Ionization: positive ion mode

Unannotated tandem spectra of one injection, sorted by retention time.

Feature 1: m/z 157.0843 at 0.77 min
{"mz": [83.050, 85.067, 87.045, 97.064, 98.978, 99.043, 111.079, 114.971, 122.091, 128.035, 128.951, 129.057, 137.021, 137.047, 139.032, 139.077, 141.082, 157.083],
 "rel_int": [2, 3, 2, 12, 2, 3, 2, 2, 2, 2, 2, 1, 2, 1, 2, 16, 2, 100]}

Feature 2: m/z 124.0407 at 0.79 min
{"mz": [75.009, 79.054, 91.054, 94.029, 112.035, 116.923, 122.022, 124.039],
 "rel_int": [9, 5, 6, 8, 11, 9, 17, 100]}

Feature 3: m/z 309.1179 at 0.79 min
{"mz": [117.089, 124.039, 146.061, 147.050, 156.079, 169.084, 175.045, 180.048, 182.995, 185.061, 197.041, 209.016, 235.037, 245.120, 251.149, 265.122, 293.106, 309.115],
 "rel_int": [12, 9, 8, 11, 10, 11, 10, 8, 10, 11, 9, 11, 10, 9, 10, 8, 16, 100]}

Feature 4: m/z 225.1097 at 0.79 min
{"mz": [81.073, 85.066, 122.099, 134.053, 135.078, 143.102, 158.969, 164.126, 168.051, 172.066, 181.144, 196.098, 206.082, 207.108, 208.098, 209.151, 210.026, 225.111],
 "rel_int": [6, 7, 7, 7, 6, 5, 6, 10, 7, 6, 12, 6, 8, 6, 7, 13, 8, 100]}

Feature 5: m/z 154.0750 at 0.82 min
{"mz": [84.996, 93.036, 95.048, 105.038, 111.080, 114.045, 117.048, 119.000, 125.061, 126.056, 127.051, 128.060, 131.039, 131.156, 132.060, 135.101, 138.029, 154.076],
 "rel_int": [7, 7, 10, 6, 8, 8, 5, 6, 12, 6, 8, 7, 7, 6, 9, 6, 6, 100]}

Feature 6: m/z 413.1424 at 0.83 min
{"mz": [89.067, 139.059, 166.088, 177.060, 183.099, 187.075, 189.056, 211.107, 222.039, 225.109, 244.103, 250.157, 251.087, 251.122, 281.162, 282.146, 294.996, 413.145],
 "rel_int": [9, 9, 6, 6, 19, 8, 9, 6, 6, 8, 7, 6, 24, 7, 7, 8, 7, 100]}

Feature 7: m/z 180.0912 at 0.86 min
{"mz": [85.060, 105.032, 119.051, 128.028, 135.059, 137.029, 139.034, 142.064, 144.064, 144.114, 151.068, 153.077, 158.077, 159.037, 159.102, 162.078, 171.086, 180.090],
 "rel_int": [4, 5, 4, 4, 4, 8, 4, 5, 4, 6, 5, 10, 8, 4, 4, 27, 100, 32]}

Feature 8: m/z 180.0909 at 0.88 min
{"mz": [85.066, 125.091, 135.057, 143.106, 144.063, 147.067, 159.030, 162.080, 170.061, 171.086, 180.091],
 "rel_int": [3, 6, 3, 6, 12, 4, 3, 10, 3, 100, 51]}

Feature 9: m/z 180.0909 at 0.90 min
{"mz": [96.045, 100.036, 125.095, 133.018, 143.105, 144.064, 151.106, 153.054, 156.078, 162.084, 170.100, 171.084, 180.089],
 "rel_int": [4, 6, 6, 3, 10, 6, 3, 4, 3, 8, 4, 100, 52]}

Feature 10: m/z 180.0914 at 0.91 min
{"mz": [123.040, 133.001, 135.058, 138.060, 143.110, 145.049, 148.061, 148.081, 161.195, 162.080, 171.086, 180.091],
 "rel_int": [4, 3, 4, 4, 6, 3, 3, 5, 3, 15, 100, 16]}

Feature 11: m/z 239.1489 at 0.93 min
{"mz": [87.045, 89.060, 123.045, 133.086, 135.033, 146.072, 151.094, 155.076, 173.123, 177.113, 184.075, 192.104, 193.102, 194.106, 195.121, 207.137, 218.042, 239.150],
 "rel_int": [4, 100, 4, 68, 5, 4, 10, 5, 4, 21, 4, 8, 5, 4, 15, 7, 6, 90]}

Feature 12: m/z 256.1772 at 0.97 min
{"mz": [89.061, 133.087, 151.098, 177.112, 195.119, 209.074, 239.016, 239.149, 240.151, 247.093, 254.070],
 "rel_int": [28, 34, 7, 6, 5, 3, 4, 100, 16, 3, 3]}

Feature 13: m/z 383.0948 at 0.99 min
{"mz": [136.074, 138.987, 143.105, 163.061, 181.080, 183.097, 185.047, 188.100, 201.007, 203.016, 224.104, 225.109, 229.130, 251.052, 277.053, 321.081, 347.122, 383.093],
 "rel_int": [4, 4, 4, 4, 5, 7, 8, 4, 4, 5, 4, 61, 4, 5, 4, 5, 4, 100]}

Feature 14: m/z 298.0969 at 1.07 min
{"mz": [108.032, 115.107, 136.061, 137.068, 149.023, 163.036, 167.072, 181.051, 181.084, 183.098, 187.008, 195.124, 200.089, 202.086, 209.106, 220.106, 255.092, 298.096],
 "rel_int": [4, 5, 100, 9, 4, 4, 4, 6, 7, 7, 5, 5, 4, 4, 3, 4, 5, 38]}

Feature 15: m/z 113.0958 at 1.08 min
{"mz": [113.020, 113.035, 113.071, 113.094],
 "rel_int": [15, 16, 22, 100]}

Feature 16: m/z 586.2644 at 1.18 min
{"mz": [86.092, 142.931, 148.062, 156.077, 171.085, 206.046, 239.115, 267.104, 283.052, 284.162, 285.132, 303.116, 339.142, 353.093, 356.087, 371.071, 431.204, 586.267],
 "rel_int": [11, 7, 6, 16, 8, 8, 15, 8, 7, 15, 8, 8, 7, 9, 7, 8, 7, 100]}

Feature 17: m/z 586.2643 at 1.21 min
{"mz": [123.038, 143.119, 156.075, 194.094, 219.090, 239.113, 256.166, 284.155, 303.103, 358.135, 368.098, 387.210, 451.544, 473.227, 522.247, 523.246, 558.021, 586.263],
 "rel_int": [6, 9, 12, 7, 7, 7, 8, 8, 10, 7, 6, 6, 8, 7, 10, 7, 8, 100]}

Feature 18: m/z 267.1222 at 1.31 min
{"mz": [81.067, 125.058, 126.052, 133.066, 158.063, 159.008, 161.078, 164.036, 175.141, 175.975, 181.058, 193.022, 209.141, 215.081, 221.127, 230.097, 242.158, 267.122],
 "rel_int": [8, 7, 10, 7, 13, 8, 10, 13, 6, 16, 8, 9, 11, 7, 9, 9, 7, 100]}

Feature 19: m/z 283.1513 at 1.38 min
{"mz": [103.041, 120.035, 124.073, 128.105, 134.052, 155.068, 156.011, 163.036, 197.051, 197.080, 239.148, 243.057, 247.145, 257.070, 265.163, 266.104, 267.157, 283.151],
 "rel_int": [7, 7, 8, 8, 6, 6, 11, 6, 7, 10, 7, 6, 8, 6, 6, 7, 9, 100]}

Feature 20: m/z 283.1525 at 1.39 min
{"mz": [85.067, 87.045, 112.115, 167.071, 183.100, 185.088, 189.075, 209.118, 221.043, 221.150, 223.047, 223.095, 239.060, 247.105, 265.142, 281.028, 281.151, 283.154],
 "rel_int": [8, 7, 8, 11, 8, 7, 12, 9, 9, 9, 10, 12, 15, 8, 9, 9, 15, 100]}

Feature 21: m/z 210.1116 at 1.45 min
{"mz": [95.048, 95.086, 102.012, 107.087, 115.090, 125.076, 138.992, 143.055, 146.994, 149.058, 153.097, 163.083, 166.083, 168.062, 176.051, 185.057, 192.023, 210.114],
 "rel_int": [9, 7, 9, 7, 9, 7, 8, 8, 11, 10, 10, 7, 7, 7, 9, 9, 7, 100]}

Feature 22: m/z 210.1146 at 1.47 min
{"mz": [89.061, 95.086, 96.042, 116.070, 117.093, 120.079, 127.035, 139.077, 144.963, 145.024, 154.061, 183.146, 191.144, 195.079, 210.113],
 "rel_int": [9, 6, 16, 9, 6, 5, 6, 6, 7, 8, 6, 7, 19, 6, 100]}

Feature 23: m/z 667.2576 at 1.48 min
{"mz": [84.081, 217.082, 219.114, 238.063, 290.063, 297.156, 305.100, 333.941, 345.051, 366.006, 383.137, 467.152, 468.159, 469.153, 485.219, 509.102, 521.095, 665.346],
 "rel_int": [7, 10, 10, 8, 7, 7, 10, 7, 7, 7, 8, 100, 25, 8, 7, 8, 7, 8]}

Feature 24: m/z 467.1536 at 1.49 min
{"mz": [155.092, 160.002, 221.098, 223.096, 225.102, 257.067, 265.102, 265.144, 267.116, 267.159, 268.125, 289.114, 323.108, 342.160, 358.126, 437.075, 450.096, 467.153],
 "rel_int": [5, 6, 9, 12, 6, 12, 8, 6, 32, 13, 7, 6, 7, 5, 6, 6, 8, 100]}

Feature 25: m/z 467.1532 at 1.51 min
{"mz": [114.071, 201.106, 223.095, 225.108, 253.104, 265.100, 267.119, 269.145, 289.073, 305.103, 328.112, 361.094, 363.121, 369.201, 389.054, 441.172, 447.155, 467.149],
 "rel_int": [5, 5, 11, 15, 8, 6, 18, 7, 6, 12, 5, 8, 6, 7, 6, 7, 7, 100]}

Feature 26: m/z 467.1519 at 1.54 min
{"mz": [128.969, 145.065, 172.057, 185.042, 257.068, 265.106, 267.121, 268.109, 283.159, 285.043, 293.131, 299.076, 307.074, 362.046, 380.156, 397.135, 452.406, 467.152],
 "rel_int": [9, 6, 6, 6, 6, 9, 15, 6, 7, 6, 8, 6, 7, 6, 9, 7, 8, 100]}

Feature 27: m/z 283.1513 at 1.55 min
{"mz": [84.082, 99.048, 126.091, 137.059, 140.041, 149.098, 157.066, 174.093, 189.090, 207.101, 208.097, 220.046, 233.057, 236.057, 260.068, 265.141, 267.119, 283.150],
 "rel_int": [6, 5, 7, 6, 6, 5, 5, 8, 5, 6, 6, 6, 5, 6, 6, 10, 9, 100]}

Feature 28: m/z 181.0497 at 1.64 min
{"mz": [83.932, 84.082, 93.070, 97.068, 97.999, 107.085, 122.061, 123.021, 123.045, 123.081, 139.031, 141.956, 142.024, 147.077, 153.089, 155.070, 179.105, 181.051],
 "rel_int": [7, 10, 8, 6, 8, 9, 5, 10, 14, 12, 5, 4, 6, 7, 4, 6, 5, 100]}

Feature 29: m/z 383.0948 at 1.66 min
{"mz": [116.050, 120.092, 142.085, 148.062, 181.069, 183.098, 191.113, 199.065, 209.093, 223.060, 223.099, 225.071, 282.072, 300.085, 303.139, 310.127, 321.138, 383.095],
 "rel_int": [6, 6, 7, 7, 7, 9, 6, 7, 7, 7, 11, 10, 7, 6, 6, 7, 7, 100]}

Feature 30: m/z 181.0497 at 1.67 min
{"mz": [84.085, 97.062, 97.990, 99.010, 99.030, 99.045, 117.958, 122.963, 128.983, 140.031, 147.080, 149.992, 151.072, 153.090, 155.073, 159.050, 163.068, 181.051],
 "rel_int": [6, 5, 5, 7, 5, 5, 5, 7, 6, 8, 8, 5, 4, 4, 5, 6, 4, 100]}

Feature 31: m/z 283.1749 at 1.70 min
{"mz": [89.060, 133.085, 134.094, 135.099, 151.094, 161.058, 177.113, 178.121, 195.127, 222.103, 225.086, 239.150, 265.169, 283.177],
 "rel_int": [100, 59, 3, 3, 7, 5, 33, 3, 6, 4, 4, 4, 3, 63]}

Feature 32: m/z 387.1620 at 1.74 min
{"mz": [110.012, 136.991, 143.110, 158.028, 179.077, 197.122, 207.079, 208.077, 213.112, 227.093, 237.092, 310.103, 366.942, 371.193, 385.087, 385.159, 385.318, 387.161],
 "rel_int": [5, 5, 9, 5, 5, 6, 5, 7, 5, 6, 5, 6, 5, 6, 9, 6, 7, 100]}

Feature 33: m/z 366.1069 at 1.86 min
{"mz": [125.058, 153.054, 153.089, 154.061, 154.084, 171.100, 185.081, 186.068, 187.078, 241.042, 285.082, 294.087, 324.199, 327.078, 347.167, 348.175, 364.150, 366.105],
 "rel_int": [7, 15, 8, 9, 8, 7, 100, 7, 7, 7, 20, 14, 12, 11, 38, 13, 7, 24]}

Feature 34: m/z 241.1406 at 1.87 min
{"mz": [97.025, 117.090, 121.101, 137.095, 154.057, 158.996, 160.090, 183.074, 184.085, 185.083, 194.040, 207.108, 210.012, 211.056, 222.136, 224.098, 225.151, 241.139],
 "rel_int": [4, 4, 5, 4, 5, 4, 4, 6, 4, 8, 5, 4, 5, 9, 5, 4, 4, 100]}

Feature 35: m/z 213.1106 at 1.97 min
{"mz": [99.042, 100.044, 107.048, 108.049, 135.077, 153.089, 163.073, 167.071, 168.075, 170.126, 171.035, 180.081, 184.099, 187.010, 195.097, 196.099, 197.110, 213.110],
 "rel_int": [5, 7, 10, 6, 10, 6, 33, 59, 18, 6, 7, 8, 5, 5, 38, 6, 6, 100]}

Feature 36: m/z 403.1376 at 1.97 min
{"mz": [123.046, 143.060, 157.987, 180.977, 185.027, 205.029, 212.017, 213.112, 214.110, 230.143, 233.140, 279.150, 352.110, 367.123, 378.094, 384.019, 401.162, 403.136],
 "rel_int": [7, 9, 6, 7, 9, 7, 9, 9, 9, 7, 8, 8, 6, 7, 7, 8, 9, 100]}

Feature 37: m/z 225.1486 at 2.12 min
{"mz": [85.028, 99.047, 109.102, 111.080, 123.078, 123.117, 124.124, 125.060, 140.046, 147.117, 149.090, 165.127, 189.126, 205.095, 207.138, 208.145, 209.151, 225.151],
 "rel_int": [76, 8, 17, 17, 7, 100, 9, 7, 6, 14, 7, 6, 14, 8, 91, 12, 11, 58]}

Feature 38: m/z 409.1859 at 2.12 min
{"mz": [99.045, 167.068, 186.066, 209.076, 223.091, 224.102, 225.043, 225.113, 227.056, 241.147, 247.133, 260.146, 267.097, 278.161, 369.231, 391.191, 392.198, 409.186],
 "rel_int": [2, 2, 2, 5, 3, 2, 2, 2, 2, 2, 2, 2, 2, 6, 2, 22, 4, 100]}

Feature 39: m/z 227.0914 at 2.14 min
{"mz": [123.043, 125.024, 140.046, 142.026, 151.074, 155.070, 156.074, 167.070, 173.079, 177.055, 181.050, 182.054, 209.081, 209.154, 227.092],
 "rel_int": [3, 4, 25, 7, 3, 69, 4, 6, 3, 5, 79, 8, 25, 3, 100]}

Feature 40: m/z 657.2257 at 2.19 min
{"mz": [156.011, 157.013, 207.139, 271.031, 272.034, 273.028],
 "rel_int": [30, 3, 4, 100, 12, 7]}

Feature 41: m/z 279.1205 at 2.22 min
{"mz": [127.115, 139.048, 145.070, 155.069, 184.085, 198.086, 205.086, 225.152, 235.060, 237.094, 243.111, 250.055, 257.021, 258.078, 262.154, 263.132, 277.130, 279.121],
 "rel_int": [2, 4, 2, 2, 2, 2, 3, 3, 2, 2, 3, 2, 2, 2, 2, 2, 2, 100]}

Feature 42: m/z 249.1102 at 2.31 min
{"mz": [87.051, 98.029, 107.049, 109.029, 112.071, 126.077, 154.096, 159.080, 163.109, 174.077, 184.058, 187.080, 190.130, 194.096, 221.125, 224.058, 239.116, 249.112],
 "rel_int": [20, 16, 34, 16, 19, 21, 18, 27, 25, 15, 24, 26, 20, 23, 20, 18, 22, 100]}

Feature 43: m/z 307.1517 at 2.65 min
{"mz": [79.056, 111.079, 145.053, 159.115, 161.060, 173.143, 200.072, 228.115, 245.088, 245.122, 246.051, 251.181, 263.133, 269.221, 290.181, 305.083, 305.140, 307.152],
 "rel_int": [4, 7, 6, 8, 4, 4, 5, 5, 6, 4, 4, 5, 4, 4, 5, 5, 12, 100]}

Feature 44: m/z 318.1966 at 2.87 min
{"mz": [89.059, 90.071, 95.097, 102.070, 111.083, 122.041, 124.079, 131.071, 133.087, 146.099, 149.094, 155.098, 167.035, 177.111, 243.153, 283.150, 299.094, 299.159],
 "rel_int": [100, 14, 13, 30, 14, 10, 17, 11, 76, 18, 10, 33, 49, 31, 15, 12, 12, 13]}

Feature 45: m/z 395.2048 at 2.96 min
{"mz": [125.099, 137.128, 167.068, 189.124, 195.102, 238.135, 275.019, 279.124, 293.141, 321.125, 349.254, 351.179, 370.184, 375.210, 377.150, 393.191, 393.223, 395.204],
 "rel_int": [2, 2, 10, 2, 3, 2, 2, 2, 2, 2, 2, 2, 2, 2, 2, 12, 6, 100]}

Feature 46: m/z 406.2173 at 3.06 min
{"mz": [87.046, 89.060, 133.085, 144.078, 161.101, 210.116, 217.051, 218.098, 219.088, 232.113, 254.142, 267.097, 307.090, 395.735, 403.211, 403.712, 404.212, 406.217],
 "rel_int": [3, 8, 5, 5, 4, 8, 3, 4, 3, 3, 4, 3, 3, 3, 3, 14, 7, 100]}

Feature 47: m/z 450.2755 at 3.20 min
{"mz": [80.054, 87.045, 89.060, 102.067, 124.080, 131.071, 133.085, 134.090, 146.094, 155.099, 164.107, 168.110, 177.112, 199.125, 221.137, 239.149, 243.152, 265.165],
 "rel_int": [11, 8, 80, 23, 18, 6, 100, 5, 10, 48, 4, 4, 54, 23, 25, 3, 5, 7]}

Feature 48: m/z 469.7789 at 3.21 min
{"mz": [89.059, 133.087, 144.077, 166.091, 177.115, 188.102, 210.117, 232.132, 233.078, 243.148, 254.144, 276.156, 450.277, 458.787, 461.264, 461.772, 467.263, 468.265],
 "rel_int": [100, 65, 28, 30, 50, 25, 38, 19, 13, 12, 30, 28, 21, 14, 58, 38, 58, 20]}

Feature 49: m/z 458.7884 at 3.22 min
{"mz": [80.056, 89.060, 90.063, 133.085, 144.083, 155.098, 166.089, 177.113, 188.102, 199.125, 221.077, 221.138, 232.132, 234.084, 243.149, 276.153, 287.174, 457.249],
 "rel_int": [8, 76, 9, 100, 13, 29, 26, 40, 20, 22, 8, 43, 26, 9, 16, 7, 7, 8]}

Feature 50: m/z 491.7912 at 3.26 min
{"mz": [89.061, 122.063, 133.087, 144.076, 163.112, 166.089, 177.114, 188.102, 221.140, 232.126, 249.151, 254.142, 265.172, 480.802, 481.297, 483.273, 489.225, 489.256],
 "rel_int": [49, 23, 100, 26, 18, 58, 29, 36, 22, 29, 16, 24, 29, 25, 27, 37, 19, 25]}

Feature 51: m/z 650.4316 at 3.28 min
{"mz": [89.058, 129.095, 133.085, 137.096, 305.139, 321.166, 335.183, 337.161, 349.164, 349.203, 351.209, 353.192, 367.208, 381.251, 425.279, 633.401, 634.407, 650.431],
 "rel_int": [18, 9, 15, 9, 9, 13, 13, 12, 10, 13, 13, 9, 9, 10, 9, 16, 15, 100]}

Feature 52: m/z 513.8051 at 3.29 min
{"mz": [89.059, 133.085, 144.077, 166.089, 177.112, 188.104, 210.117, 221.140, 232.130, 254.141, 276.156, 298.172, 494.301, 502.803, 503.315, 505.292, 505.794, 513.801],
 "rel_int": [95, 100, 23, 49, 52, 43, 44, 15, 41, 51, 23, 26, 16, 16, 29, 74, 28, 53]}

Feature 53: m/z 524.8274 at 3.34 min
{"mz": [89.060, 133.085, 144.078, 166.088, 177.112, 181.049, 182.049, 188.102, 199.060, 199.125, 210.116, 221.138, 232.128, 243.151, 265.167, 343.102, 516.819, 523.277],
 "rel_int": [73, 63, 23, 16, 47, 100, 9, 27, 11, 14, 15, 23, 12, 16, 13, 21, 9, 17]}

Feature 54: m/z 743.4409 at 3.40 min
{"mz": [89.060, 133.085, 163.075, 309.110, 333.170, 335.130, 377.190, 383.209, 401.151, 415.224, 647.287, 727.412, 739.537, 740.217, 740.378, 740.489, 741.428, 743.440],
 "rel_int": [2, 1, 1, 2, 1, 1, 1, 2, 1, 2, 1, 1, 2, 1, 2, 2, 5, 100]}

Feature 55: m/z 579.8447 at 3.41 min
{"mz": [89.060, 133.086, 153.053, 166.087, 177.112, 184.072, 188.104, 209.081, 254.140, 276.153, 339.124, 340.134, 560.346, 568.861, 571.333, 571.835, 577.351, 579.841],
 "rel_int": [52, 73, 17, 29, 46, 30, 15, 36, 23, 24, 33, 20, 20, 22, 98, 45, 16, 100]}

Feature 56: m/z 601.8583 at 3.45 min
{"mz": [89.059, 133.085, 166.089, 177.111, 184.072, 188.103, 210.116, 221.140, 232.129, 590.867, 591.382, 592.350, 593.343, 593.844, 599.235, 599.380, 599.876, 601.859],
 "rel_int": [100, 88, 21, 36, 15, 26, 20, 34, 17, 26, 28, 16, 37, 20, 19, 21, 19, 74]}

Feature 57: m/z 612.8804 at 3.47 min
{"mz": [89.060, 133.086, 134.089, 144.078, 166.089, 175.091, 177.114, 184.073, 188.104, 210.115, 221.138, 232.130, 243.153, 254.146, 283.172, 295.697, 611.330, 612.881],
 "rel_int": [89, 100, 15, 36, 34, 16, 46, 26, 32, 25, 40, 19, 24, 17, 29, 14, 37, 21]}

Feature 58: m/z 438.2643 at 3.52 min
{"mz": [89.059, 102.067, 103.073, 124.080, 133.084, 144.078, 146.093, 151.086, 155.105, 166.095, 177.111, 221.139, 239.143, 250.156, 419.243, 435.231, 436.244, 436.283],
 "rel_int": [77, 39, 17, 34, 100, 28, 30, 20, 26, 23, 55, 19, 24, 19, 21, 19, 20, 19]}

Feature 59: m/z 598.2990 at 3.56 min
{"mz": [89.061, 125.001, 184.073, 185.076, 595.363, 596.333, 596.366, 598.299],
 "rel_int": [6, 4, 99, 3, 16, 6, 6, 100]}

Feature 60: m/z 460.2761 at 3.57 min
{"mz": [89.060, 102.067, 124.079, 133.087, 144.078, 151.088, 158.092, 166.092, 175.087, 177.111, 178.111, 188.102, 189.129, 221.116, 221.140, 232.130, 307.169, 407.254],
 "rel_int": [100, 16, 16, 96, 18, 14, 19, 24, 16, 46, 13, 37, 13, 17, 18, 24, 13, 16]}

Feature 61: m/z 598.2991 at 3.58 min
{"mz": [124.999, 184.073, 185.076, 595.366, 596.374, 598.297],
 "rel_int": [5, 100, 7, 14, 9, 83]}

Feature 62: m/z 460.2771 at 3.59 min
{"mz": [80.056, 87.046, 89.059, 102.068, 103.074, 111.076, 124.081, 133.087, 144.074, 146.094, 155.100, 166.091, 177.113, 199.124, 221.140, 232.132, 265.163, 283.165],
 "rel_int": [18, 10, 100, 38, 7, 8, 13, 86, 9, 27, 11, 14, 36, 23, 11, 10, 10, 8]}

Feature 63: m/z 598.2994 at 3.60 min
{"mz": [124.997, 131.068, 167.067, 177.118, 181.055, 184.074, 185.077, 233.128, 340.137, 358.178, 579.357, 595.203, 595.255, 595.368, 596.246, 596.362, 598.297],
 "rel_int": [13, 3, 4, 3, 4, 100, 8, 3, 3, 3, 3, 4, 7, 31, 7, 8, 88]}

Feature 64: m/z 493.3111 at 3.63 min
{"mz": [87.043, 89.059, 117.092, 133.085, 140.092, 144.079, 155.099, 168.105, 175.112, 177.113, 188.105, 195.107, 199.127, 221.134, 457.257, 477.270, 490.276, 491.263],
 "rel_int": [12, 100, 12, 52, 13, 18, 20, 11, 16, 43, 12, 12, 12, 20, 15, 13, 13, 78]}

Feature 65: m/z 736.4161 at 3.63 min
{"mz": [87.044, 133.085, 167.106, 177.113, 182.108, 184.075, 327.127, 351.206, 393.205, 408.271, 449.249, 483.256, 725.420, 725.916, 733.404, 733.935, 734.437, 736.412],
 "rel_int": [7, 21, 8, 15, 7, 8, 8, 11, 8, 7, 9, 7, 11, 8, 12, 30, 18, 100]}

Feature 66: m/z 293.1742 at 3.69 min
{"mz": [95.085, 99.045, 121.101, 123.078, 133.100, 135.082, 159.115, 187.153, 191.148, 207.139, 209.119, 229.107, 229.157, 247.171, 275.198, 290.162, 291.150, 293.171],
 "rel_int": [9, 9, 13, 12, 15, 10, 12, 12, 9, 10, 11, 11, 23, 23, 9, 10, 10, 100]}

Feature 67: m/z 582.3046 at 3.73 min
{"mz": [89.059, 133.084, 134.088, 145.065, 184.074, 185.075, 215.129, 217.124, 219.092, 298.150, 351.213, 557.984, 567.326, 579.349, 580.321, 580.339, 582.305],
 "rel_int": [7, 8, 4, 3, 100, 12, 4, 3, 3, 3, 3, 3, 3, 23, 8, 8, 72]}

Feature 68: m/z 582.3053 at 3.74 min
{"mz": [89.060, 124.084, 133.087, 159.081, 166.092, 177.112, 184.074, 185.072, 199.127, 210.113, 351.215, 352.217, 435.253, 579.346, 579.858, 580.309, 580.351, 582.302],
 "rel_int": [5, 4, 14, 5, 4, 18, 100, 8, 5, 7, 9, 4, 5, 16, 4, 5, 10, 80]}

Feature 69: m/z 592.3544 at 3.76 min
{"mz": [89.061, 133.084, 134.088, 147.104, 163.073, 166.089, 167.071, 177.113, 191.066, 195.112, 221.137, 232.133, 246.131, 537.351, 575.368, 588.833, 589.327, 590.345],
 "rel_int": [100, 51, 15, 26, 18, 26, 26, 30, 19, 17, 18, 23, 15, 19, 17, 20, 21, 21]}

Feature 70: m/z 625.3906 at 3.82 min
{"mz": [331.952, 393.972, 413.977, 455.986, 475.993, 477.988, 540.006, 558.019, 622.028, 623.031],
 "rel_int": [4, 4, 3, 3, 3, 4, 10, 3, 100, 29]}

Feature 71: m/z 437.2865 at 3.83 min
{"mz": [89.064, 93.070, 125.094, 133.087, 149.061, 209.124, 241.087, 321.121, 321.174, 323.160, 370.675, 377.197, 377.233, 403.247, 417.250, 419.275, 435.270, 437.286],
 "rel_int": [2, 2, 2, 2, 3, 2, 2, 3, 4, 2, 2, 2, 3, 2, 4, 4, 42, 100]}

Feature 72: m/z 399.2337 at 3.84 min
{"mz": [99.043, 111.080, 114.059, 121.102, 123.080, 129.855, 151.075, 162.064, 183.100, 196.098, 215.153, 279.224, 361.195, 363.245, 363.290, 365.221, 385.251, 399.235],
 "rel_int": [18, 12, 12, 19, 11, 12, 12, 11, 20, 10, 11, 10, 11, 13, 11, 18, 11, 100]}

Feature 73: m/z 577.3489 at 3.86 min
{"mz": [133.084, 143.108, 147.092, 166.086, 177.110, 215.106, 251.132, 256.120, 260.143, 267.161, 299.201, 309.159, 333.171, 341.123, 463.263, 503.339, 521.280, 575.313],
 "rel_int": [52, 28, 44, 34, 42, 36, 43, 32, 29, 32, 30, 29, 40, 28, 48, 45, 33, 100]}

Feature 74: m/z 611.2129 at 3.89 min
{"mz": [133.084, 153.053, 167.072, 181.049, 184.073, 191.071, 196.078, 215.076, 265.081, 323.095, 324.096, 355.113, 385.123, 386.137, 417.153, 608.326, 608.381, 609.337],
 "rel_int": [37, 37, 38, 64, 55, 45, 24, 24, 24, 89, 45, 100, 91, 24, 54, 38, 32, 84]}
